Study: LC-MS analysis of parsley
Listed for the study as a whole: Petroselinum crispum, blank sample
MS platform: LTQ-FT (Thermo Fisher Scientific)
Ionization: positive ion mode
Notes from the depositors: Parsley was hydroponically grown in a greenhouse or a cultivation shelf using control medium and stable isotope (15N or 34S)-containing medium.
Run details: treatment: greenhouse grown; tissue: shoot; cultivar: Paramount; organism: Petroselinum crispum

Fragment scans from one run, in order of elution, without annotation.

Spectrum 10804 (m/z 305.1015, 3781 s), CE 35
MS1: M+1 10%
strong (>30%): 202.9597

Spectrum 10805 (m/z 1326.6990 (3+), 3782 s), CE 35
strong (>30%): 1356.1609 1356.8618 1405.9355 1462.5643 1604.1056
medium (5-30%): 771.1058 1035.9966 1119.0084 1167.3418 1266.4012 1369.4685 1370.3118 1419.6282 1463.5470 1475.8976 1476.8518 1605.1626 1617.1887 1617.8168 1618.4866 1677.5212 1735.1124

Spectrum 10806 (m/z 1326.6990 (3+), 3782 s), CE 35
strong (>30%): 1356.5577 1406.2417 1462.7687 1604.6110
medium (5-30%): 624.0724 771.0070 1036.1079 1119.0781 1201.8108 1357.3015 1369.7268 1476.2679 1512.1294 1603.8544 1618.0366 1735.1788
weak (<5%): 508.9679 772.1748 1167.3030 1266.1530 1370.6754 1678.1564

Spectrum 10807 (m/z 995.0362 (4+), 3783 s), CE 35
strong (>30%): 771.2720 774.8043 803.1277 908.4979 937.8025 975.1438 1069.6068 1080.2826 1129.9141 1130.7346 1214.8535 1215.8757 1369.9845
medium (5-30%): 620.3953 796.0723 839.3318 850.9750 905.5715 909.2733 913.3804 947.2710 1081.2391

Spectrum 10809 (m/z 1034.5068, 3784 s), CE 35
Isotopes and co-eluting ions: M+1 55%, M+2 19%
strong (>30%): 998.2559 1016.2897
medium (5-30%): 836.2380 980.4823
weak (<5%): 707.2372 854.5083 869.3937 872.2461 930.4275 979.7732 990.1467

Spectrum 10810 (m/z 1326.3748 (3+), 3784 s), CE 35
strong (>30%): 1356.4083 1462.2172 1462.8754 1604.2562
medium (5-30%): 624.1967 771.0970 1036.1409 1067.2847 1167.2189 1201.6699 1202.3563 1266.2427 1369.5647 1370.3494 1405.6991 1406.3126 1419.3588 1475.8920 1476.6027 1603.4899 1617.2816 1617.9263

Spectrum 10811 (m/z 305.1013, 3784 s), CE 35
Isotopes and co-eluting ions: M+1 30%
strong (>30%): 203.0179

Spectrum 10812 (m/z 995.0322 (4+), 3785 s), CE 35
strong (>30%): 803.4583 908.9385 913.8274 937.6268 1007.1560 1069.7196 1080.4449 1081.5496 1118.8491 1129.9812 1202.1110 1215.3503 1251.5784
medium (5-30%): 738.6233 835.6626 909.9266 912.9479 982.3650 1036.9058 1075.4890 1186.4503 1356.3209

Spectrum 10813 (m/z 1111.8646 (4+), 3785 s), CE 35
strong (>30%): 1518.6632 1519.5223
medium (5-30%): 648.3596 704.7424 705.5276 821.3435 859.5415 950.3334 983.4905 1012.5320 1013.2231 1363.9220 1364.6617 1408.7297
weak (<5%): 535.2776 591.7538 649.1279 695.9481 1050.6896 1295.7125 1414.0533 1575.5780

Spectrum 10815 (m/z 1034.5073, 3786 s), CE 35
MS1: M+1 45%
strong (>30%): 998.3882 1016.3231
medium (5-30%): 836.2550 872.3047 980.3589 997.7838
weak (<5%): 689.4746 818.4452 869.3501 887.5225 930.0308

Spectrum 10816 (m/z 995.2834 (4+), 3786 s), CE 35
strong (>30%): 743.1800 774.6339 884.6139 908.9584 913.5621 936.3142 1078.8453 1080.3507 1081.3036 1129.6390 1215.0020 1239.7394 1369.7545
medium (5-30%): 571.1589 813.2560 830.7927 860.1687 1066.9612 1187.0938 1476.7816 1510.4911 1986.6511

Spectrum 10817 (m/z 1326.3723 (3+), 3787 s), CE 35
strong (>30%): 1356.4825 1406.0632 1462.5610 1604.1736
medium (5-30%): 624.0811 771.1769 1036.0197 1036.7858 1067.5035 1118.7521 1201.8477 1266.3186 1369.5618 1370.3207 1419.1512 1419.8098 1475.6743 1476.2972 1512.0387 1617.1742 1617.9020 1735.4254

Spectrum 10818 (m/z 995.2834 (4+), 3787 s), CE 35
strong (>30%): 975.2352 1067.3888 1069.8962 1070.6187 1130.7451
medium (5-30%): 708.0666 771.0074 858.9661 859.9344 884.7111 905.0237 908.9689 938.0121 976.1813 1080.6815 1081.3003 1116.4918 1156.6426 1166.9397 1201.6433 1206.3744 1228.1539

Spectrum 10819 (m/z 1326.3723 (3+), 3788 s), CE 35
strong (>30%): 1356.3430 1369.6410 1405.9609 1462.3958 1604.1176 1617.2174
medium (5-30%): 624.0145 771.0162 1026.5083 1036.1815 1080.1940 1201.8044 1214.6941 1215.6027 1266.3234 1370.4149 1418.5387 1419.5090 1475.4962 1476.2223 1618.1038 1748.4613

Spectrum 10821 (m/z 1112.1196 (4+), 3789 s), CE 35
strong (>30%): 1518.5731
medium (5-30%): 648.1634 704.9130 1012.6344 1363.8571 1408.6844
weak (<5%): 591.8426 639.4194 696.1997 859.5583 1222.9470 1295.7432 1413.2646 1486.5740 1575.0721

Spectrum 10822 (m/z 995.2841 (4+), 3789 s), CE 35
strong (>30%): 621.2800 850.8226 859.2756 909.0532 1080.2958 1081.0710 1130.1733
medium (5-30%): 774.2383 791.2207 816.9554 909.8429 913.2177 951.4899 1027.3979 1078.6072 1157.2822 1201.5457 1215.5447 1247.9810 1265.8840 1369.9781 1641.9052

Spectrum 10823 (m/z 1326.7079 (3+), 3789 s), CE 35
strong (>30%): 1356.1667 1369.5570 1462.3627 1603.9998 1617.1910
medium (5-30%): 624.0220 771.2091 1036.2006 1067.2682 1167.1248 1201.7297 1238.3540 1266.2096 1356.8152 1370.3777 1405.7216 1406.3568 1418.7716 1419.7343 1475.4059 1476.1052 1617.9647

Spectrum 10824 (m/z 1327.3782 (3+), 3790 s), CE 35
strong (>30%): 1356.4679 1406.4545 1462.2158 1462.9757 1603.8389 1604.5739
medium (5-30%): 624.0354 771.1589 1036.1061 1067.4772 1069.9224 1119.0780 1201.7649 1266.2268 1357.2404 1370.4786 1405.6777 1419.5603 1476.0234 1476.8615 1617.8346 1618.5651

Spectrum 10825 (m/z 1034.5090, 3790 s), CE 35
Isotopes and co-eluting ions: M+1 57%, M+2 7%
strong (>30%): 999.2694 1017.2764
medium (5-30%): 837.3348
weak (<5%): 530.5496 708.3848 836.3773 855.2596 888.3344 931.5682 981.3621

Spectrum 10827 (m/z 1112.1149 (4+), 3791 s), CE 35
strong (>30%): 704.8969 1518.4757
medium (5-30%): 591.8291 648.3782 1012.6619 1363.7482 1408.6110 1574.9999
weak (<5%): 526.4595 574.3976 582.8110 639.9535 696.1776 859.3270 1050.4718 1234.7302 1364.3993 1413.1312 1519.4645

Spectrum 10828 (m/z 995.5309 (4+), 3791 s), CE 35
strong (>30%): 859.6322 904.6019 913.8190 975.5332 1069.6696 1080.5322 1129.6943 1201.5823 1202.1989 1215.5468
medium (5-30%): 753.1325 933.6968 946.5750 951.6533 1078.9674 1116.5312 1130.5879 1157.3834 1187.7417 1206.1494 1267.3358 1356.3779

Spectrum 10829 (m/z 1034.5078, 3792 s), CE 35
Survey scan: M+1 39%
strong (>30%): 999.1763 1017.2325
medium (5-30%): 837.4492
weak (<5%): 769.4697 836.6749 855.4598 870.1266 873.2688 887.9431 907.7827 973.1027 981.2664 1017.8771

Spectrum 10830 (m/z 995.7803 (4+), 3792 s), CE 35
strong (>30%): 620.5509 729.8983 770.8606 914.4650 937.9077 975.2646 977.4259 1067.3328 1070.0305 1080.4408 1081.0442 1117.0465 1118.4636 1129.5142 1157.3978 1167.5068
medium (5-30%): 909.4951 913.7909 969.0182 1156.7235 1187.7705 1616.4655

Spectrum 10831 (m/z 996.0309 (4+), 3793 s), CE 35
strong (>30%): 491.0506 909.5354 938.0337 975.6473 1067.3547 1070.1816 1081.4606 1116.8220
medium (5-30%): 695.4341 859.5463 1036.1821 1071.1365 1072.0117 1117.5498 1119.3923 1131.4176 1132.1490 1157.6798 1167.1753 1168.4271 1206.6719 1357.4297

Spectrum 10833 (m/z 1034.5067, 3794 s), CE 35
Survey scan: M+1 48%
strong (>30%): 999.4117 1017.2234
medium (5-30%): 837.1782 855.2428 888.3599 998.7927
weak (<5%): 708.2695 819.3907 836.4581 906.1222

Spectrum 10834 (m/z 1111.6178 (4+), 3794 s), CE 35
strong (>30%): 1518.4989
medium (5-30%): 648.3752 704.9410 1012.7119 1363.9388 1408.6335
weak (<5%): 591.8237 639.6420 696.5551 859.5674 1050.4177 1223.7643 1295.8389 1478.0728 1575.1305

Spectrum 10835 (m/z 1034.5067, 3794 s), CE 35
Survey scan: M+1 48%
strong (>30%): 1000.4180 1018.2610
medium (5-30%): 838.3473
weak (<5%): 529.2737 691.2460 743.2597 836.0197 837.1337 856.7004 883.1012 889.3492 932.7921

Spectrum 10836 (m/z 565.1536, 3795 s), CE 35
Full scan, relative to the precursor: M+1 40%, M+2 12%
strong (>30%): 271.0503 433.1119
medium (5-30%): 535.3792
weak (<5%): 268.0553 403.1820 507.3640 508.2120 528.9049 536.3416 547.3925

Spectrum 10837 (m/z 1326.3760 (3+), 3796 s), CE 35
strong (>30%): 1356.5322 1462.5519 1604.5228
medium (5-30%): 624.1141 771.0632 1036.1172 1118.7837 1167.2924 1201.7791 1266.2827 1357.3674 1369.8867 1405.7971 1406.4066 1463.6024 1476.3929 1555.5968 1603.7104 1617.4749 1618.3531
weak (<5%): 772.1480 1067.3723

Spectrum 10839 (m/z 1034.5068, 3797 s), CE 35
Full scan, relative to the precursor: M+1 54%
strong (>30%): 1000.3601 1018.3143
weak (<5%): 622.4891 712.0060 775.4487 838.3026 871.4956 874.6659 976.1099 981.8857
